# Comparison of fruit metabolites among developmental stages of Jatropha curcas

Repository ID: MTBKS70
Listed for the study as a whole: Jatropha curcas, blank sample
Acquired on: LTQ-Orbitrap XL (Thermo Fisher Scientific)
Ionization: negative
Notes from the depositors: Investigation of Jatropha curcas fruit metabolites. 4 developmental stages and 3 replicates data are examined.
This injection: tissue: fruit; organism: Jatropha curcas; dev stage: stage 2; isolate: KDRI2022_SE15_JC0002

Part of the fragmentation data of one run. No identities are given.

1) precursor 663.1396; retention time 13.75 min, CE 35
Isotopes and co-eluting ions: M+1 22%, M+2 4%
strong (>30%): 271.0239 331.1130
medium (5-30%): 211.0858

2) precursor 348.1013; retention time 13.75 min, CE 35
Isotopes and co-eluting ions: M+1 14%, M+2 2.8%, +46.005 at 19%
strong (>30%): 207.0536 304.0894

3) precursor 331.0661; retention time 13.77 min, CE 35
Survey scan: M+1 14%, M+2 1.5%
strong (>30%): 271.0505
weak (<5%): 241.1121

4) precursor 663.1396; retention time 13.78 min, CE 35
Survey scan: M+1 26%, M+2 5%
strong (>30%): 271.0613 330.9960
medium (5-30%): 211.1162

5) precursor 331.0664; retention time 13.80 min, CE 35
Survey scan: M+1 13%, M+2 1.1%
strong (>30%): 271.0327
weak (<5%): 241.1545

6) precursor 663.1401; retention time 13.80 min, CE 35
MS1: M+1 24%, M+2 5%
strong (>30%): 271.0361 331.0407
medium (5-30%): 211.0772

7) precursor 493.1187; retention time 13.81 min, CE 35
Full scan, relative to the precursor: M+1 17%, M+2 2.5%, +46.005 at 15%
strong (>30%): 313.0200
medium (5-30%): 271.0332 283.0920 331.1480
weak (<5%): 169.0938 241.0375

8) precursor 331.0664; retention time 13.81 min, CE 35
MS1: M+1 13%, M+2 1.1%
strong (>30%): 272.0574
medium (5-30%): 271.0396
weak (<5%): 242.1454

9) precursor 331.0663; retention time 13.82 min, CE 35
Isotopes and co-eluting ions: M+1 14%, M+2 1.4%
strong (>30%): 271.0496
weak (<5%): 241.1680

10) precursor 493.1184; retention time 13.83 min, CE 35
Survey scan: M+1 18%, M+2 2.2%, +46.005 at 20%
strong (>30%): 313.0560
medium (5-30%): 271.0762 331.1117
weak (<5%): 169.1310 241.1239 283.1555

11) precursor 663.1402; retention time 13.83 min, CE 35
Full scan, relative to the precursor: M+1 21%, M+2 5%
strong (>30%): 271.0379 331.0508
medium (5-30%): 211.0572
weak (<5%): 241.0694

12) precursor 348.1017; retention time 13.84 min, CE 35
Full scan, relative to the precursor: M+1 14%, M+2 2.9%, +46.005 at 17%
strong (>30%): 207.0917 304.0578

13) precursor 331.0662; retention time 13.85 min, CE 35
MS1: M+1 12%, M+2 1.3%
strong (>30%): 271.0338
medium (5-30%): 241.0419
weak (<5%): 169.1287

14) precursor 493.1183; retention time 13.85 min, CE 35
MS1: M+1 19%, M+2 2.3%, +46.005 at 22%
strong (>30%): 313.0400
medium (5-30%): 271.1543 331.0605
weak (<5%): 169.0913 283.0834

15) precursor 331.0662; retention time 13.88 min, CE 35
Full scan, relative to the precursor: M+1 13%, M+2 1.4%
strong (>30%): 271.0366
medium (5-30%): 169.0719 241.0796

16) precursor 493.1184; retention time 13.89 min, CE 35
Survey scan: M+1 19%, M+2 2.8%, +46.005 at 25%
strong (>30%): 271.0707 313.0400
medium (5-30%): 331.0160
weak (<5%): 169.0276 211.1089 283.1148

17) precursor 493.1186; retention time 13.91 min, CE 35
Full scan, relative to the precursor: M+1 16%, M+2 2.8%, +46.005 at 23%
strong (>30%): 271.1010 313.0537
medium (5-30%): 331.0193
weak (<5%): 169.0612 211.1531 241.0479 433.0435

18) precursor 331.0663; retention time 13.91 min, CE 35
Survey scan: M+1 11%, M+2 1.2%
strong (>30%): 271.0664
medium (5-30%): 168.9990 241.1089
weak (<5%): 313.1349

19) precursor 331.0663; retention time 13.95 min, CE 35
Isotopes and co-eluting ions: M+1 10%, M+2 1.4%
strong (>30%): 271.1340
medium (5-30%): 168.9906 241.0417
weak (<5%): 211.1266 313.1000

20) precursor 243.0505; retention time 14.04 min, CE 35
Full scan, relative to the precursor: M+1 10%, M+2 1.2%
strong (>30%): 87.0321 111.0600
weak (<5%): 155.0031 200.0777

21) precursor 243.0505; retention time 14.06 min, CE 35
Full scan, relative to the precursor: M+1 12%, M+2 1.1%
strong (>30%): 86.9734 111.0358
weak (<5%): 93.0927 155.0860 200.0805

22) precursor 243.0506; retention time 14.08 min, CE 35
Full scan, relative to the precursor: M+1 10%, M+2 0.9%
strong (>30%): 87.0142 111.0259
medium (5-30%): 155.0116

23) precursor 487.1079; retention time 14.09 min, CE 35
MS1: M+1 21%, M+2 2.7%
strong (>30%): 243.0958

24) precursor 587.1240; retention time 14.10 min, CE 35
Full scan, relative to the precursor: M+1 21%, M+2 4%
strong (>30%): 343.0490

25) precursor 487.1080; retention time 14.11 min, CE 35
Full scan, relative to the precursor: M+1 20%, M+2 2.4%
strong (>30%): 242.9750

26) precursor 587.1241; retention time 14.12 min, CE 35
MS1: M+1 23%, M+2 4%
strong (>30%): 343.0427

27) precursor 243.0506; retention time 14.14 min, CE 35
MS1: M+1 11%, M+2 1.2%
strong (>30%): 86.9938 110.9865
weak (<5%): 155.0043

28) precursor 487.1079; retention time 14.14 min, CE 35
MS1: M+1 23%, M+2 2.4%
strong (>30%): 243.0696

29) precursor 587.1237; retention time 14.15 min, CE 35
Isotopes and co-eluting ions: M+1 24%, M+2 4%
strong (>30%): 343.0771

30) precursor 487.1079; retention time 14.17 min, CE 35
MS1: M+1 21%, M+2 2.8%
strong (>30%): 243.0208

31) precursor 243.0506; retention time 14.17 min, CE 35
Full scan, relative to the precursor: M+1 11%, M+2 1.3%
strong (>30%): 86.9978 111.0673
weak (<5%): 155.1159

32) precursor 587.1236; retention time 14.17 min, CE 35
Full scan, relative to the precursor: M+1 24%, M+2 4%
strong (>30%): 343.0229

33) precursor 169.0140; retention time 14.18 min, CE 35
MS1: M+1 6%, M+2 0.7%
strong (>30%): 125.0230

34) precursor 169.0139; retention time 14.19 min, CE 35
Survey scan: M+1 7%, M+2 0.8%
strong (>30%): 124.9984

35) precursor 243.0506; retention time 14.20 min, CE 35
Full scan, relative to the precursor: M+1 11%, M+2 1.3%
strong (>30%): 86.9547 110.9885
medium (5-30%): 155.0320

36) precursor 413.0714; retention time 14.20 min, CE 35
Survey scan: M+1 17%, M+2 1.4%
strong (>30%): 169.0065
medium (5-30%): 125.1111 242.9915

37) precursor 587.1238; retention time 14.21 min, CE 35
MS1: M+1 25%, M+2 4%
strong (>30%): 343.0233

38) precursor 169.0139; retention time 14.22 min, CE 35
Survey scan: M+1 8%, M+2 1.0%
strong (>30%): 125.0307

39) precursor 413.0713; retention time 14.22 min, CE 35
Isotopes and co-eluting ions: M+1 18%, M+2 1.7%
strong (>30%): 168.9839
medium (5-30%): 125.1103 243.0471

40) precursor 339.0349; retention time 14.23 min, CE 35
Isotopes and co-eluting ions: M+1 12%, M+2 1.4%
strong (>30%): 169.0163

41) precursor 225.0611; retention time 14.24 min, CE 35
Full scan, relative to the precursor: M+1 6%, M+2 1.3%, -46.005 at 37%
strong (>30%): 178.9962

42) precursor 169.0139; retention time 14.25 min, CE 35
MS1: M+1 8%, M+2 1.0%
strong (>30%): 125.0384

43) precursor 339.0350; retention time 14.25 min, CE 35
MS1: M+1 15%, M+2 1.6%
strong (>30%): 169.0280
weak (<5%): 125.0550

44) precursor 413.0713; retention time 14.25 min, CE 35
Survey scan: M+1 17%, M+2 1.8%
strong (>30%): 169.0086
medium (5-30%): 125.1121 243.0117

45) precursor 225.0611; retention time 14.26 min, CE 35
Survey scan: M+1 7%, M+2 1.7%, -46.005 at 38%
strong (>30%): 178.9689

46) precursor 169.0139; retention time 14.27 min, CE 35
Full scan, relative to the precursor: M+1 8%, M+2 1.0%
strong (>30%): 124.9841

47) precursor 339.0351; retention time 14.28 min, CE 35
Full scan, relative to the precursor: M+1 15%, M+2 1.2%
strong (>30%): 169.0322
weak (<5%): 125.1612

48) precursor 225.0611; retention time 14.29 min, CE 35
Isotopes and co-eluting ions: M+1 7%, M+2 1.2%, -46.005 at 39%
strong (>30%): 179.0534

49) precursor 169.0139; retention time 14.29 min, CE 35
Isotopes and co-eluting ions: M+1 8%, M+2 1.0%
strong (>30%): 126.0712
medium (5-30%): 125.1253

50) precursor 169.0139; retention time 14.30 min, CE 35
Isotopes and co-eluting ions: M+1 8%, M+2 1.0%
strong (>30%): 125.0172

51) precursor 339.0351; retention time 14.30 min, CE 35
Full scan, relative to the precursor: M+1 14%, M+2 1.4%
strong (>30%): 168.9929
